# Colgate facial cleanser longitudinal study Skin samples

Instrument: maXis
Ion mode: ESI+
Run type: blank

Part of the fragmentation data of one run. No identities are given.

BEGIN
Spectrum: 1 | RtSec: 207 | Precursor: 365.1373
| m/z | Intensität [%] |
| ---: | ---: |
| 84.079 | 14 |
| 139.074 | 6 |
| 141.985 | 13 |
| 174.048 | 8 |
| 193.021 | 6 |
| 217.159 | 8 |
| 248.865 | 12 |
| 258.036 | 8 |
| 267.159 | 8 |
| 267.207 | 11 |
| 271.029 | 7 |
| 307.149 | 14 |
| 348.103 | 8 |
| 365.136 | 100 |
END

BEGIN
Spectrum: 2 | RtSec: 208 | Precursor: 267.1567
| m/z | Intensität [%] |
| ---: | ---: |
| 101.056 | 63 |
| 109.066 | 64 |
| 157.124 | 85 |
| 169.160 | 43 |
| 179.021 | 59 |
| 179.146 | 82 |
| 182.008 | 63 |
| 207.057 | 70 |
| 244.993 | 36 |
| 249.149 | 100 |
| 264.972 | 21 |
| 265.142 | 37 |
END

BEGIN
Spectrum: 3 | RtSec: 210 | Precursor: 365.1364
| m/z | Intensität [%] |
| ---: | ---: |
| 122.057 | 14 |
| 149.989 | 15 |
| 165.068 | 13 |
| 173.047 | 13 |
| 249.005 | 13 |
| 249.144 | 11 |
| 267.152 | 16 |
| 269.076 | 12 |
| 307.158 | 21 |
| 347.233 | 12 |
| 365.138 | 100 |
END

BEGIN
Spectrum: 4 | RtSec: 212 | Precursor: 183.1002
| m/z | Intensität [%] |
| ---: | ---: |
| 75.046 | 42 |
| 95.049 | 12 |
| 98.980 | 22 |
| 99.043 | 17 |
| 105.033 | 32 |
| 124.081 | 9 |
| 133.084 | 31 |
| 141.958 | 17 |
| 151.974 | 20 |
| 159.968 | 16 |
| 161.090 | 15 |
| 165.097 | 18 |
| 167.107 | 25 |
| 183.104 | 100 |
END

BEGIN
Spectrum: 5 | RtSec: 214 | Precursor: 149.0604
| m/z | Intensität [%] |
| ---: | ---: |
| 105.031 | 20 |
| 149.060 | 100 |
END

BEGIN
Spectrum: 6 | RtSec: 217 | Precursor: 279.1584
| m/z | Intensität [%] |
| ---: | ---: |
| 99.005 | 49 |
| 107.072 | 14 |
| 149.025 | 18 |
| 173.043 | 100 |
| 175.040 | 21 |
| 181.079 | 21 |
| 189.044 | 11 |
| 203.109 | 18 |
| 207.149 | 21 |
| 220.957 | 16 |
| 237.186 | 20 |
| 240.015 | 20 |
| 256.928 | 15 |
| 273.140 | 15 |
END

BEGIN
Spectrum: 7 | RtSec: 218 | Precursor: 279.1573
| m/z | Intensität [%] |
| ---: | ---: |
| 81.033 | 15 |
| 99.006 | 21 |
| 101.061 | 13 |
| 105.052 | 9 |
| 111.041 | 11 |
| 115.074 | 8 |
| 149.022 | 8 |
| 173.043 | 100 |
| 174.051 | 9 |
| 175.045 | 8 |
| 249.063 | 12 |
| 261.207 | 11 |
| 262.244 | 17 |
| 277.183 | 7 |
END

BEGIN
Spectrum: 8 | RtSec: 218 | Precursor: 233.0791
| m/z | Intensität [%] |
| ---: | ---: |
| 99.041 | 5 |
| 124.124 | 17 |
| 125.092 | 12 |
| 157.085 | 15 |
| 173.083 | 10 |
| 217.106 | 8 |
| 222.948 | 7 |
| 233.080 | 100 |
END

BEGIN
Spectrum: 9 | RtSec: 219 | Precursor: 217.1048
| m/z | Intensität [%] |
| ---: | ---: |
| 131.947 | 22 |
| 140.112 | 39 |
| 155.073 | 23 |
| 155.111 | 31 |
| 155.145 | 29 |
| 158.969 | 25 |
| 159.007 | 38 |
| 198.050 | 19 |
| 200.179 | 31 |
| 202.092 | 5 |
| 217.102 | 100 |
END

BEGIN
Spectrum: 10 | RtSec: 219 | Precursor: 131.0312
| m/z | Intensität [%] |
| ---: | ---: |
| 84.044 | 7 |
| 88.015 | 8 |
| 115.966 | 9 |
| 131.032 | 100 |
END

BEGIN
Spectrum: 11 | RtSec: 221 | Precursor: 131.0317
| m/z | Intensität [%] |
| ---: | ---: |
| 86.097 | 11 |
| 96.028 | 9 |
| 99.005 | 7 |
| 112.988 | 9 |
| 113.059 | 8 |
| 125.959 | 7 |
| 131.031 | 100 |
END

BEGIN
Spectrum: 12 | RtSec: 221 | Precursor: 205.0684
| m/z | Intensität [%] |
| ---: | ---: |
| 81.032 | 27 |
| 97.045 | 3 |
| 99.007 | 100 |
| 113.060 | 13 |
| 115.075 | 11 |
| 128.997 | 17 |
| 156.101 | 12 |
| 169.081 | 20 |
| 175.025 | 33 |
| 205.065 | 62 |
END

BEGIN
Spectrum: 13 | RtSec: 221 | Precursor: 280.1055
| m/z | Intensität [%] |
| ---: | ---: |
| 81.031 | 10 |
| 99.005 | 12 |
| 101.058 | 2 |
| 149.023 | 5 |
| 151.027 | 3 |
| 158.052 | 7 |
| 161.101 | 8 |
| 173.042 | 100 |
| 174.047 | 18 |
| 181.159 | 5 |
| 182.974 | 5 |
| 238.023 | 5 |
| 249.058 | 6 |
| 278.217 | 4 |
END

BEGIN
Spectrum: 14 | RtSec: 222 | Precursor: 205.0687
| m/z | Intensität [%] |
| ---: | ---: |
| 99.006 | 100 |
| 109.064 | 7 |
| 115.072 | 25 |
| 120.113 | 4 |
| 175.026 | 48 |
| 178.085 | 23 |
| 178.119 | 18 |
| 187.087 | 19 |
| 198.193 | 5 |
| 205.070 | 87 |
END

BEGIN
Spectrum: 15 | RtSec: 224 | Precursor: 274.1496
| m/z | Intensität [%] |
| ---: | ---: |
| 75.037 | 14 |
| 91.040 | 100 |
| 92.040 | 10 |
| 101.002 | 8 |
| 126.073 | 16 |
| 132.983 | 8 |
| 181.090 | 12 |
| 209.157 | 8 |
| 236.211 | 13 |
| 241.145 | 9 |
| 247.082 | 10 |
| 257.138 | 26 |
| 257.205 | 15 |
| 257.932 | 9 |
END

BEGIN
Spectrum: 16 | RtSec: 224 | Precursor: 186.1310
| m/z | Intensität [%] |
| ---: | ---: |
| 85.064 | 18 |
| 115.101 | 13 |
| 129.049 | 19 |
| 143.067 | 15 |
| 163.112 | 100 |
| 164.121 | 24 |
| 170.061 | 23 |
| 181.128 | 36 |
| 186.133 | 80 |
END

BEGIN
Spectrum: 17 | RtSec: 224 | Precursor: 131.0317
| m/z | Intensität [%] |
| ---: | ---: |
| 99.003 | 10 |
| 131.031 | 100 |
END

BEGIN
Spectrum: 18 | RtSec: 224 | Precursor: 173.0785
| m/z | Intensität [%] |
| ---: | ---: |
| 75.045 | 10 |
| 112.074 | 4 |
| 131.034 | 10 |
| 139.112 | 8 |
| 150.978 | 6 |
| 155.004 | 8 |
| 155.106 | 13 |
| 157.115 | 11 |
| 173.078 | 100 |
END

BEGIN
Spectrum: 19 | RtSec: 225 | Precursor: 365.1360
| m/z | Intensität [%] |
| ---: | ---: |
| 129.053 | 17 |
| 179.108 | 15 |
| 196.103 | 16 |
| 204.884 | 14 |
| 233.173 | 18 |
| 236.953 | 18 |
| 262.974 | 11 |
| 283.060 | 12 |
| 300.197 | 13 |
| 316.136 | 22 |
| 319.157 | 12 |
| 340.969 | 12 |
| 363.202 | 12 |
| 365.138 | 100 |
END

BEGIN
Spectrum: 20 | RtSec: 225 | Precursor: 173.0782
| m/z | Intensität [%] |
| ---: | ---: |
| 98.980 | 26 |
| 131.032 | 62 |
| 131.969 | 26 |
| 151.026 | 17 |
| 173.080 | 100 |
END

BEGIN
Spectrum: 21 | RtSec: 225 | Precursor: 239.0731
| m/z | Intensität [%] |
| ---: | ---: |
| 75.044 | 14 |
| 78.980 | 11 |
| 126.049 | 13 |
| 131.030 | 100 |
| 133.082 | 10 |
| 149.038 | 9 |
| 179.122 | 5 |
| 180.043 | 8 |
| 198.083 | 9 |
| 203.115 | 8 |
| 221.147 | 11 |
| 223.117 | 13 |
| 235.095 | 13 |
END

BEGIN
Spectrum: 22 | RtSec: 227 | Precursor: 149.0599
| m/z | Intensität [%] |
| ---: | ---: |
| 105.032 | 43 |
| 149.059 | 100 |
END

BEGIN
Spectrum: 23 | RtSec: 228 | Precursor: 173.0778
| m/z | Intensität [%] |
| ---: | ---: |
| 98.979 | 11 |
| 99.007 | 16 |
| 131.000 | 5 |
| 131.030 | 12 |
| 131.975 | 10 |
| 139.079 | 11 |
| 155.090 | 9 |
| 173.079 | 100 |
END

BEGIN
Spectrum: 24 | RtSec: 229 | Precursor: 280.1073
| m/z | Intensität [%] |
| ---: | ---: |
| 84.040 | 5 |
| 135.120 | 6 |
| 149.019 | 7 |
| 149.198 | 4 |
| 157.046 | 5 |
| 173.042 | 100 |
| 173.068 | 7 |
| 174.048 | 7 |
| 178.054 | 6 |
| 182.111 | 7 |
| 224.102 | 5 |
| 261.240 | 19 |
| 276.059 | 7 |
| 278.135 | 4 |
END

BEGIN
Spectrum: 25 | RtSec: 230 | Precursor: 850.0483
| m/z | Intensität [%] |
| ---: | ---: |
| 217.956 | 12 |
| 227.927 | 11 |
| 289.950 | 12 |
| 292.927 | 10 |
| 325.034 | 11 |
| 388.993 | 9 |
| 415.238 | 9 |
| 430.928 | 11 |
| 676.000 | 14 |
| 807.925 | 9 |
| 808.005 | 100 |
| 808.975 | 9 |
| 809.018 | 17 |
| 850.044 | 57 |
END

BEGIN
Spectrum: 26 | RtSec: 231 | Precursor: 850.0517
| m/z | Intensität [%] |
| ---: | ---: |
| 214.114 | 12 |
| 256.955 | 15 |
| 321.926 | 13 |
| 332.216 | 13 |
| 341.949 | 16 |
| 511.968 | 14 |
| 563.980 | 15 |
| 675.979 | 23 |
| 765.971 | 12 |
| 807.855 | 15 |
| 808.012 | 100 |
| 809.020 | 29 |
| 839.312 | 16 |
| 850.055 | 49 |
END

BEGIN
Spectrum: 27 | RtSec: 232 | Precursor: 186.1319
| m/z | Intensität [%] |
| ---: | ---: |
| 85.061 | 17 |
| 86.096 | 16 |
| 97.065 | 13 |
| 98.982 | 14 |
| 99.063 | 17 |
| 143.076 | 18 |
| 145.106 | 20 |
| 153.091 | 14 |
| 161.960 | 18 |
| 163.116 | 100 |
| 164.114 | 18 |
| 169.050 | 12 |
| 169.082 | 30 |
| 186.130 | 52 |
END

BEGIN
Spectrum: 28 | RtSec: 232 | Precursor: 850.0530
| m/z | Intensität [%] |
| ---: | ---: |
| 254.974 | 12 |
| 267.014 | 10 |
| 268.929 | 23 |
| 270.259 | 14 |
| 296.934 | 11 |
| 471.975 | 22 |
| 523.963 | 10 |
| 583.233 | 10 |
| 583.996 | 12 |
| 675.982 | 19 |
| 694.033 | 12 |
| 808.004 | 100 |
| 808.995 | 20 |
| 850.050 | 70 |
END

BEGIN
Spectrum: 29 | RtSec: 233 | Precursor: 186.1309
| m/z | Intensität [%] |
| ---: | ---: |
| 75.046 | 12 |
| 97.048 | 11 |
| 100.076 | 10 |
| 127.098 | 19 |
| 131.006 | 13 |
| 145.967 | 12 |
| 153.006 | 9 |
| 163.115 | 100 |
| 164.115 | 11 |
| 167.074 | 13 |
| 167.114 | 11 |
| 170.061 | 11 |
| 181.129 | 34 |
| 186.132 | 88 |
END

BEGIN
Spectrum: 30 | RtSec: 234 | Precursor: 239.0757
| m/z | Intensität [%] |
| ---: | ---: |
| 97.107 | 4 |
| 116.985 | 9 |
| 131.033 | 100 |
| 137.015 | 11 |
| 139.038 | 16 |
| 153.012 | 11 |
| 153.128 | 10 |
| 177.128 | 16 |
| 180.129 | 9 |
| 195.132 | 13 |
| 207.051 | 15 |
| 223.153 | 15 |
END

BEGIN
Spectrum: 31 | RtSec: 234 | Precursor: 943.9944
| m/z | Intensität [%] |
| ---: | ---: |
| 245.164 | 10 |
| 287.047 | 13 |
| 306.895 | 8 |
| 388.835 | 8 |
| 444.075 | 9 |
| 494.715 | 8 |
| 515.829 | 8 |
| 644.649 | 8 |
| 731.923 | 8 |
| 898.903 | 7 |
| 936.625 | 10 |
| 943.998 | 100 |
END

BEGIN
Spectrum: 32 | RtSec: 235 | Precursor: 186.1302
| m/z | Intensität [%] |
| ---: | ---: |
| 89.040 | 9 |
| 98.975 | 14 |
| 127.095 | 41 |
| 132.965 | 10 |
| 143.081 | 12 |
| 145.099 | 12 |
| 147.002 | 11 |
| 163.114 | 100 |
| 164.124 | 9 |
| 170.052 | 12 |
| 170.090 | 14 |
| 181.128 | 19 |
| 182.125 | 13 |
| 186.130 | 39 |
END

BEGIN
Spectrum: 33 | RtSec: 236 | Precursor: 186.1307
| m/z | Intensität [%] |
| ---: | ---: |
| 83.975 | 11 |
| 97.047 | 9 |
| 97.071 | 17 |
| 121.071 | 10 |
| 125.062 | 16 |
| 145.106 | 34 |
| 157.022 | 10 |
| 163.116 | 88 |
| 163.963 | 5 |
| 164.127 | 17 |
| 167.102 | 25 |
| 181.123 | 22 |
| 182.129 | 10 |
| 186.131 | 100 |
END

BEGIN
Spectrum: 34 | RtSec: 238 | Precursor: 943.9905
| m/z | Intensität [%] |
| ---: | ---: |
| 272.041 | 14 |
| 581.700 | 4 |
| 608.921 | 13 |
| 672.797 | 8 |
| 704.856 | 4 |
| 714.879 | 20 |
| 810.929 | 9 |
| 827.031 | 20 |
| 876.879 | 10 |
| 943.997 | 100 |
END

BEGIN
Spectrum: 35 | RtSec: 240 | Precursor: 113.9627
| m/z | Intensität [%] |
| ---: | ---: |
| 112.988 | 23 |
| 113.060 | 28 |
| 113.071 | 32 |
| 113.961 | 70 |
| 113.990 | 5 |
| 114.053 | 41 |
| 114.092 | 100 |
END

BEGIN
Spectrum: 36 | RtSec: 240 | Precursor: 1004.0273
| m/z | Intensität [%] |
| ---: | ---: |
| 84.083 | 15 |
| 86.059 | 15 |
| 86.099 | 27 |
| 159.005 | 15 |
| 175.097 | 15 |
| 177.852 | 9 |
| 293.156 | 17 |
| 487.842 | 16 |
| 566.826 | 11 |
| 652.837 | 19 |
| 668.858 | 12 |
| 726.890 | 13 |
| 943.987 | 100 |
| 945.012 | 36 |
END

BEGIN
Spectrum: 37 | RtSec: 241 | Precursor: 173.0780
| m/z | Intensität [%] |
| ---: | ---: |
| 93.067 | 12 |
| 99.008 | 7 |
| 100.077 | 12 |
| 117.090 | 6 |
| 131.034 | 10 |
| 144.053 | 17 |
| 155.108 | 8 |
| 157.132 | 11 |
| 163.089 | 10 |
| 173.081 | 100 |
END

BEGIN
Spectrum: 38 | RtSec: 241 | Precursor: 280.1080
| m/z | Intensität [%] |
| ---: | ---: |
| 83.011 | 7 |
| 87.049 | 9 |
| 137.099 | 7 |
| 149.022 | 24 |
| 157.040 | 14 |
| 165.130 | 7 |
| 173.041 | 100 |
| 174.049 | 10 |
| 202.102 | 6 |
| 205.089 | 11 |
| 237.105 | 8 |
| 239.086 | 9 |
| 261.093 | 8 |
| 263.206 | 8 |
END

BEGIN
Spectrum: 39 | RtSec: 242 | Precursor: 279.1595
| m/z | Intensität [%] |
| ---: | ---: |
| 95.085 | 6 |
| 99.003 | 14 |
| 130.023 | 5 |
| 160.981 | 7 |
| 167.138 | 5 |
| 173.042 | 100 |
| 174.042 | 5 |
| 178.053 | 5 |
| 217.046 | 3 |
| 239.197 | 4 |
| 261.244 | 7 |
| 277.111 | 5 |
| 277.149 | 5 |
END

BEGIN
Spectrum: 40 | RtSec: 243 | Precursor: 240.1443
| m/z | Intensität [%] |
| ---: | ---: |
| 95.084 | 20 |
| 99.080 | 24 |
| 105.034 | 28 |
| 109.101 | 31 |
| 111.071 | 25 |
| 131.033 | 100 |
| 163.072 | 21 |
| 207.054 | 28 |
| 221.123 | 6 |
| 223.166 | 16 |
| 223.200 | 5 |
| 225.109 | 19 |
| 234.076 | 23 |
END

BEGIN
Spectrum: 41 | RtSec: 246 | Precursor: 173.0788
| m/z | Intensität [%] |
| ---: | ---: |
| 94.055 | 3 |
| 131.032 | 15 |
| 131.927 | 14 |
| 148.977 | 11 |
| 149.942 | 8 |
| 157.119 | 12 |
| 167.033 | 12 |
| 173.078 | 100 |
END

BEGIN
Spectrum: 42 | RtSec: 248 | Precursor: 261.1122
| m/z | Intensität [%] |
| ---: | ---: |
| 124.947 | 65 |
| 127.071 | 100 |
| 157.045 | 91 |
| 202.171 | 48 |
| 207.138 | 66 |
| 214.216 | 67 |
| 233.154 | 54 |
| 235.065 | 63 |
| 243.166 | 96 |
| 245.169 | 66 |
END

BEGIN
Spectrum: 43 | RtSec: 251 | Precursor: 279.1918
| m/z | Intensität [%] |
| ---: | ---: |
| 90.947 | 8 |
| 99.006 | 25 |
| 117.070 | 14 |
| 155.084 | 7 |
| 156.997 | 9 |
| 173.043 | 100 |
| 174.056 | 13 |
| 191.083 | 30 |
| 205.090 | 8 |
| 217.101 | 7 |
| 218.104 | 7 |
| 227.183 | 10 |
| 233.128 | 16 |
| 261.244 | 27 |
END

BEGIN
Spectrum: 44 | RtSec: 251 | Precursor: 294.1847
| m/z | Intensität [%] |
| ---: | ---: |
| 91.054 | 13 |
| 106.071 | 12 |
| 113.095 | 17 |
| 153.126 | 15 |
| 157.054 | 14 |
| 191.091 | 46 |
| 192.094 | 13 |
| 223.178 | 13 |
| 233.132 | 44 |
| 253.060 | 17 |
| 257.025 | 13 |
| 275.163 | 12 |
| 292.264 | 15 |
| 294.189 | 100 |
END

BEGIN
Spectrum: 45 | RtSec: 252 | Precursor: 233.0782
| m/z | Intensität [%] |
| ---: | ---: |
| 95.047 | 4 |
| 104.993 | 15 |
| 123.082 | 18 |
| 157.083 | 9 |
| 172.125 | 9 |
| 178.075 | 12 |
| 181.126 | 15 |
| 197.170 | 11 |
| 215.172 | 12 |
| 216.130 | 10 |
| 216.994 | 9 |
| 217.108 | 16 |
| 233.080 | 100 |
END

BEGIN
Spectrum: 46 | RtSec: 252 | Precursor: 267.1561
| m/z | Intensität [%] |
| ---: | ---: |
| 170.082 | 16 |
| 181.122 | 9 |
| 202.076 | 5 |
| 207.109 | 15 |
| 209.930 | 14 |
| 249.135 | 16 |
| 249.178 | 17 |
| 251.123 | 14 |
| 256.092 | 8 |
| 267.156 | 100 |
END

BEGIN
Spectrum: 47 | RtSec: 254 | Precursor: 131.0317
| m/z | Intensität [%] |
| ---: | ---: |
| 86.090 | 7 |
| 90.055 | 11 |
| 131.033 | 100 |
END

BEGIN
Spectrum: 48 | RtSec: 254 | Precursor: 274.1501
| m/z | Intensität [%] |
| ---: | ---: |
| 90.065 | 15 |
| 91.038 | 100 |
| 101.084 | 22 |
| 127.076 | 19 |
| 129.053 | 23 |
| 149.082 | 18 |
| 163.110 | 12 |
| 166.103 | 70 |
| 182.041 | 16 |
| 195.136 | 17 |
| 197.153 | 14 |
| 213.048 | 20 |
| 255.241 | 9 |
| 256.200 | 11 |
END

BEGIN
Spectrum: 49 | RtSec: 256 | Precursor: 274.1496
| m/z | Intensität [%] |
| ---: | ---: |
| 75.044 | 19 |
| 91.040 | 100 |
| 103.049 | 15 |
| 173.137 | 18 |
| 179.140 | 11 |
| 189.128 | 26 |
| 194.118 | 25 |
| 215.165 | 11 |
| 232.055 | 12 |
| 233.073 | 17 |
| 239.165 | 13 |
| 239.200 | 9 |
| 250.022 | 11 |
| 257.244 | 13 |
END

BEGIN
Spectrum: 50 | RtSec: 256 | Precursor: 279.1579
| m/z | Intensität [%] |
| ---: | ---: |
| 91.054 | 7 |
| 107.074 | 18 |
| 149.023 | 14 |
| 157.046 | 26 |
| 173.043 | 100 |
| 173.080 | 5 |
| 174.041 | 6 |
| 181.066 | 9 |
| 191.086 | 7 |
| 205.092 | 8 |
| 205.126 | 5 |
| 223.086 | 8 |
| 275.216 | 5 |
| 276.019 | 6 |
END

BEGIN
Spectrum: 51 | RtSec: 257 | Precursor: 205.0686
| m/z | Intensität [%] |
| ---: | ---: |
| 81.030 | 11 |
| 99.006 | 100 |
| 100.007 | 6 |
| 113.082 | 7 |
| 146.957 | 8 |
| 157.049 | 6 |
| 165.140 | 20 |
| 169.088 | 16 |
| 175.021 | 41 |
| 176.027 | 7 |
| 187.094 | 5 |
| 187.134 | 6 |
| 188.101 | 8 |
| 205.065 | 50 |
END

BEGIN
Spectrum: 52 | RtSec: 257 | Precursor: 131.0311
| m/z | Intensität [%] |
| ---: | ---: |
| 90.955 | 10 |
| 112.073 | 12 |
| 112.989 | 11 |
| 131.031 | 100 |
END

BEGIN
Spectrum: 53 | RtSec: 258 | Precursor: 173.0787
| m/z | Intensität [%] |
| ---: | ---: |
| 75.038 | 4 |
| 130.875 | 9 |
| 131.024 | 11 |
| 133.024 | 8 |
| 149.934 | 14 |
| 173.077 | 100 |
END

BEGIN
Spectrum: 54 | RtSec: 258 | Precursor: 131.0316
| m/z | Intensität [%] |
| ---: | ---: |
| 85.095 | 5 |
| 86.098 | 11 |
| 99.001 | 14 |
| 104.008 | 16 |
| 112.008 | 15 |
| 113.063 | 17 |
| 113.963 | 8 |
| 131.030 | 100 |
END

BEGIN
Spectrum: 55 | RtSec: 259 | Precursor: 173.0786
| m/z | Intensität [%] |
| ---: | ---: |
| 116.982 | 11 |
| 131.029 | 13 |
| 149.940 | 13 |
| 173.077 | 100 |
END

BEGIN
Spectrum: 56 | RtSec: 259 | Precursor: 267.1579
| m/z | Intensität [%] |
| ---: | ---: |
| 141.088 | 16 |
| 148.004 | 14 |
| 148.980 | 18 |
| 191.120 | 11 |
| 195.014 | 12 |
| 207.029 | 15 |
| 208.142 | 13 |
| 209.084 | 14 |
| 209.110 | 13 |
| 225.022 | 12 |
| 225.911 | 11 |
| 249.202 | 15 |
| 250.228 | 12 |
| 267.155 | 100 |
END

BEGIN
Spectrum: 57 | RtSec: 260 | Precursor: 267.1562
| m/z | Intensität [%] |
| ---: | ---: |
| 141.992 | 15 |
| 147.064 | 17 |
| 149.018 | 18 |
| 189.061 | 12 |
| 225.050 | 20 |
| 231.133 | 11 |
| 249.171 | 4 |
| 267.155 | 100 |
END

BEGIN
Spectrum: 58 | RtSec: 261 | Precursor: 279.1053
| m/z | Intensität [%] |
| ---: | ---: |
| 81.030 | 5 |
| 149.023 | 12 |
| 150.028 | 4 |
| 155.105 | 5 |
| 173.042 | 100 |
| 174.046 | 15 |
| 181.084 | 5 |
| 181.121 | 5 |
| 219.068 | 4 |
| 223.134 | 8 |
| 249.057 | 6 |
| 261.250 | 7 |
| 277.172 | 5 |
| 279.105 | 25 |
END

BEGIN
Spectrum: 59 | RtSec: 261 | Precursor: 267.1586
| m/z | Intensität [%] |
| ---: | ---: |
| 99.082 | 100 |
| 132.987 | 64 |
| 181.002 | 41 |
| 189.166 | 83 |
| 215.177 | 65 |
| 223.001 | 80 |
| 227.194 | 58 |
| 249.110 | 70 |
| 265.142 | 68 |
END

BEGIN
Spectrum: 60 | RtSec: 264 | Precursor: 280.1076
| m/z | Intensität [%] |
| ---: | ---: |
| 81.031 | 9 |
| 110.100 | 9 |
| 149.024 | 10 |
| 149.120 | 7 |
| 157.043 | 3 |
| 171.068 | 14 |
| 173.040 | 100 |
| 191.031 | 8 |
| 205.080 | 5 |
| 241.135 | 5 |
| 261.070 | 4 |
| 261.243 | 11 |
| 263.165 | 3 |
| 278.193 | 6 |
END

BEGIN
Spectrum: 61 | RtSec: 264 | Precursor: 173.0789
| m/z | Intensität [%] |
| ---: | ---: |
| 115.046 | 11 |
| 117.090 | 10 |
| 131.034 | 6 |
| 149.941 | 7 |
| 149.962 | 9 |
| 150.014 | 15 |
| 156.108 | 12 |
| 167.974 | 6 |
| 173.078 | 100 |
END

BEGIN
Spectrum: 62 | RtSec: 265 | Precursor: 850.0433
| m/z | Intensität [%] |
| ---: | ---: |
| 149.076 | 10 |
| 255.095 | 16 |
| 290.943 | 10 |
| 297.945 | 9 |
| 316.842 | 9 |
| 333.916 | 10 |
| 431.948 | 9 |
| 451.959 | 11 |
| 635.963 | 11 |
| 637.022 | 14 |
| 655.968 | 21 |
| 675.987 | 20 |
| 808.003 | 100 |
| 850.039 | 44 |
END

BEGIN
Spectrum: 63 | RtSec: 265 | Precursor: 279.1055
| m/z | Intensität [%] |
| ---: | ---: |
| 81.034 | 5 |
| 82.987 | 5 |
| 99.005 | 11 |
| 100.009 | 5 |
| 107.070 | 5 |
| 149.023 | 12 |
| 173.041 | 100 |
| 174.046 | 5 |
| 204.090 | 6 |
| 232.028 | 5 |
| 251.080 | 5 |
| 261.245 | 8 |
| 263.243 | 5 |
| 279.105 | 35 |
END

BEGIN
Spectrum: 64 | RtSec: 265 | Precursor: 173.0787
| m/z | Intensität [%] |
| ---: | ---: |
| 99.005 | 15 |
| 131.034 | 18 |
| 155.113 | 20 |
| 173.080 | 100 |
END

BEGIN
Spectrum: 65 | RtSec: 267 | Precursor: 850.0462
| m/z | Intensität [%] |
| ---: | ---: |
| 199.107 | 13 |
| 234.961 | 11 |
| 315.221 | 12 |
| 317.950 | 13 |
| 324.056 | 10 |
| 340.925 | 10 |
| 411.019 | 10 |
| 438.957 | 10 |
| 543.960 | 12 |
| 656.974 | 12 |
| 675.972 | 17 |
| 808.001 | 100 |
| 808.993 | 46 |
| 850.038 | 63 |
END

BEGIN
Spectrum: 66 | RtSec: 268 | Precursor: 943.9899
| m/z | Intensität [%] |
| ---: | ---: |
| 186.987 | 14 |
| 205.048 | 15 |
| 239.966 | 7 |
| 252.851 | 17 |
| 267.142 | 12 |
| 302.879 | 11 |
| 320.891 | 20 |
| 328.964 | 16 |
| 354.185 | 16 |
| 436.847 | 27 |
| 449.046 | 11 |
| 781.082 | 12 |
| 878.465 | 13 |
| 943.984 | 100 |
END

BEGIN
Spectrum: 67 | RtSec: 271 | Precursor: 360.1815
| m/z | Intensität [%] |
| ---: | ---: |
| 100.078 | 20 |
| 131.009 | 14 |
| 163.075 | 100 |
| 164.080 | 12 |
| 171.038 | 15 |
| 240.224 | 7 |
| 250.026 | 8 |
| 251.197 | 10 |
| 253.087 | 11 |
| 254.214 | 10 |
| 263.054 | 11 |
| 263.129 | 10 |
| 283.145 | 8 |
| 299.080 | 10 |
END

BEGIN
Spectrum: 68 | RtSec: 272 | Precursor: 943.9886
| m/z | Intensität [%] |
| ---: | ---: |
| 97.066 | 100 |
| 216.122 | 49 |
| 261.977 | 54 |
| 286.889 | 41 |
| 295.138 | 61 |
| 310.920 | 51 |
| 333.197 | 45 |
| 437.031 | 80 |
| 458.208 | 58 |
| 582.882 | 51 |
| 685.189 | 41 |
| 700.997 | 40 |
| 725.072 | 67 |
| 781.886 | 36 |
END

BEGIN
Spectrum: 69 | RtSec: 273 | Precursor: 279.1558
| m/z | Intensität [%] |
| ---: | ---: |
| 98.974 | 6 |
| 99.005 | 11 |
| 149.028 | 13 |
| 173.041 | 100 |
| 174.051 | 8 |
| 206.096 | 6 |
| 207.047 | 5 |
| 211.112 | 11 |
| 219.035 | 8 |
| 219.091 | 7 |
| 233.136 | 15 |
| 243.163 | 5 |
| 245.022 | 5 |
| 261.236 | 6 |
END

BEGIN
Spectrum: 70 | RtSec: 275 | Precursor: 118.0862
| m/z | Intensität [%] |
| ---: | ---: |
| 118.043 | 14 |
| 118.088 | 100 |
| 118.122 | 78 |
END

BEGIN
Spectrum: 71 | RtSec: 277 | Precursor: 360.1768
| m/z | Intensität [%] |
| ---: | ---: |
| 101.059 | 17 |
| 102.091 | 18 |
| 105.030 | 24 |
| 163.056 | 19 |
| 163.075 | 100 |
| 164.079 | 35 |
| 218.198 | 12 |
| 257.100 | 4 |
| 277.206 | 16 |
| 285.937 | 5 |
| 315.082 | 4 |
| 327.185 | 12 |
| 327.268 | 8 |
END

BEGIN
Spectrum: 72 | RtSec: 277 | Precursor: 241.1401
| m/z | Intensität [%] |
| ---: | ---: |
| 102.063 | 78 |
| 153.052 | 83 |
| 161.012 | 71 |
| 180.993 | 66 |
| 183.053 | 51 |
| 184.030 | 64 |
| 205.194 | 44 |
| 223.171 | 34 |
| 231.825 | 43 |
| 241.143 | 100 |
END

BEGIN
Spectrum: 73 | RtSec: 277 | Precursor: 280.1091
| m/z | Intensität [%] |
| ---: | ---: |
| 99.003 | 12 |
| 139.075 | 8 |
| 172.132 | 6 |
| 173.041 | 100 |
| 189.980 | 12 |
| 193.160 | 7 |
| 195.138 | 8 |
| 197.036 | 6 |
| 203.084 | 10 |
| 205.087 | 11 |
| 231.085 | 8 |
| 245.223 | 8 |
| 262.223 | 6 |
| 280.112 | 12 |
END

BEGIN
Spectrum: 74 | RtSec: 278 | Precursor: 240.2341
| m/z | Intensität [%] |
| ---: | ---: |
| 129.054 | 14 |
| 131.031 | 100 |
| 144.996 | 8 |
| 157.022 | 7 |
| 163.072 | 11 |
| 187.946 | 14 |
| 203.137 | 13 |
| 240.232 | 99 |
END

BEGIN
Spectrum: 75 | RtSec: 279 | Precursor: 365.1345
| m/z | Intensität [%] |
| ---: | ---: |
| 100.076 | 33 |
| 148.990 | 56 |
| 149.030 | 100 |
| 152.098 | 41 |
| 233.070 | 26 |
| 239.837 | 51 |
| 279.003 | 26 |
| 303.251 | 26 |
| 305.143 | 25 |
| 307.146 | 41 |
| 330.936 | 30 |
| 343.027 | 46 |
| 347.314 | 41 |
| 363.072 | 25 |
END

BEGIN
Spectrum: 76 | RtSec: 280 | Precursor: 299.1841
| m/z | Intensität [%] |
| ---: | ---: |
| 158.993 | 6 |
| 177.001 | 11 |
| 189.166 | 26 |
| 195.014 | 11 |
| 201.077 | 12 |
| 209.157 | 12 |
| 217.187 | 8 |
| 257.244 | 26 |
| 264.919 | 5 |
| 281.254 | 11 |
| 283.267 | 14 |
| 297.255 | 5 |
| 297.284 | 10 |
| 299.180 | 100 |
END

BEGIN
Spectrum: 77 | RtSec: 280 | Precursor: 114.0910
| m/z | Intensität [%] |
| ---: | ---: |
| 113.963 | 26 |
| 114.092 | 100 |
END

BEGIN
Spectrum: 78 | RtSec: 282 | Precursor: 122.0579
| m/z | Intensität [%] |
| ---: | ---: |
| 103.952 | 6 |
| 122.060 | 100 |
END

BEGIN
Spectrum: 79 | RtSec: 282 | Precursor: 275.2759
| m/z | Intensität [%] |
| ---: | ---: |
| 75.043 | 11 |
| 75.069 | 12 |
| 91.040 | 59 |
| 92.064 | 10 |
| 113.057 | 9 |
| 166.109 | 9 |
| 167.082 | 6 |
| 179.012 | 9 |
| 191.049 | 8 |
| 226.887 | 8 |
| 234.073 | 7 |
| 235.994 | 8 |
| 256.264 | 17 |
| 275.275 | 100 |
END

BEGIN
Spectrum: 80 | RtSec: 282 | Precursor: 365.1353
| m/z | Intensität [%] |
| ---: | ---: |
| 112.991 | 11 |
| 131.069 | 7 |
| 162.025 | 11 |
| 188.953 | 8 |
| 190.076 | 9 |
| 267.150 | 6 |
| 302.187 | 12 |
| 305.123 | 9 |
| 365.132 | 100 |
END

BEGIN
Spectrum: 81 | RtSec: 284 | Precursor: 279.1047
| m/z | Intensität [%] |
| ---: | ---: |
| 99.003 | 17 |
| 100.008 | 11 |
| 107.068 | 6 |
| 149.023 | 14 |
| 150.023 | 10 |
| 157.053 | 10 |
| 173.043 | 100 |
| 178.082 | 18 |
| 217.135 | 9 |
| 233.152 | 9 |
| 238.044 | 8 |
| 255.100 | 7 |
| 261.256 | 7 |
| 279.108 | 68 |
END

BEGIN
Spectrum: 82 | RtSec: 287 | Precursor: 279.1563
| m/z | Intensität [%] |
| ---: | ---: |
| 85.031 | 11 |
| 88.048 | 12 |
| 99.012 | 16 |
| 116.082 | 23 |
| 124.122 | 15 |
| 149.019 | 9 |
| 165.040 | 9 |
| 173.040 | 100 |
| 174.045 | 10 |
| 205.085 | 22 |
| 215.002 | 9 |
| 220.120 | 14 |
| 222.152 | 13 |
| 261.231 | 10 |
END

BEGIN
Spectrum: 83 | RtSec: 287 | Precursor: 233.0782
| m/z | Intensität [%] |
| ---: | ---: |
| 124.081 | 94 |
| 165.996 | 100 |
| 210.959 | 60 |
| 231.147 | 48 |
END

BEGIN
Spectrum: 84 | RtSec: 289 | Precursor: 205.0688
| m/z | Intensität [%] |
| ---: | ---: |
| 97.062 | 23 |
| 99.006 | 79 |
| 99.125 | 6 |
| 100.080 | 25 |
| 157.042 | 24 |
| 175.020 | 91 |
| 187.088 | 16 |
| 188.136 | 16 |
| 205.072 | 100 |
END

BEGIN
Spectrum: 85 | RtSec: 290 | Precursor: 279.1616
| m/z | Intensität [%] |
| ---: | ---: |
| 99.003 | 11 |
| 107.071 | 9 |
| 143.069 | 6 |
| 149.021 | 5 |
| 173.042 | 100 |
| 174.047 | 15 |
| 175.044 | 6 |
| 199.024 | 4 |
| 205.085 | 6 |
| 233.126 | 5 |
| 245.226 | 7 |
| 249.055 | 6 |
| 261.241 | 11 |
| 279.160 | 7 |
END

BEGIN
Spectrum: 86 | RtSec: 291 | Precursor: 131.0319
| m/z | Intensität [%] |
| ---: | ---: |
| 86.099 | 11 |
| 113.961 | 3 |
| 131.032 | 100 |
END

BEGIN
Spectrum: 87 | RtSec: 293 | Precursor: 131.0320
| m/z | Intensität [%] |
| ---: | ---: |
| 85.056 | 5 |
| 99.006 | 9 |
| 131.031 | 100 |
END

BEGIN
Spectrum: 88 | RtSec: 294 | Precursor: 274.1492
| m/z | Intensität [%] |
| ---: | ---: |
| 91.040 | 100 |
| 111.117 | 43 |
| 166.104 | 39 |
| 171.031 | 10 |
| 182.153 | 13 |
| 187.074 | 14 |
| 188.967 | 4 |
| 194.085 | 19 |
| 214.049 | 16 |
| 221.128 | 24 |
| 256.197 | 20 |
| 256.993 | 14 |
END

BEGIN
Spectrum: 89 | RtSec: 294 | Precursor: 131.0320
| m/z | Intensität [%] |
| ---: | ---: |
| 90.948 | 12 |
| 97.024 | 14 |
| 113.065 | 16 |
| 131.033 | 100 |
END

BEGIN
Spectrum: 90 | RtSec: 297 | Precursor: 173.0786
| m/z | Intensität [%] |
| ---: | ---: |
| 97.066 | 25 |
| 139.079 | 21 |
| 142.090 | 19 |
| 173.078 | 100 |
END

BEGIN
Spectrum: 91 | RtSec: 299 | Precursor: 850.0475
| m/z | Intensität [%] |
| ---: | ---: |
| 236.968 | 14 |
| 261.114 | 12 |
| 299.928 | 38 |
| 319.934 | 12 |
| 322.940 | 13 |
| 369.001 | 13 |
| 461.901 | 11 |
| 523.972 | 15 |
| 655.989 | 17 |
| 675.987 | 24 |
| 765.919 | 10 |
| 808.003 | 100 |
| 809.007 | 12 |
| 850.053 | 41 |
END
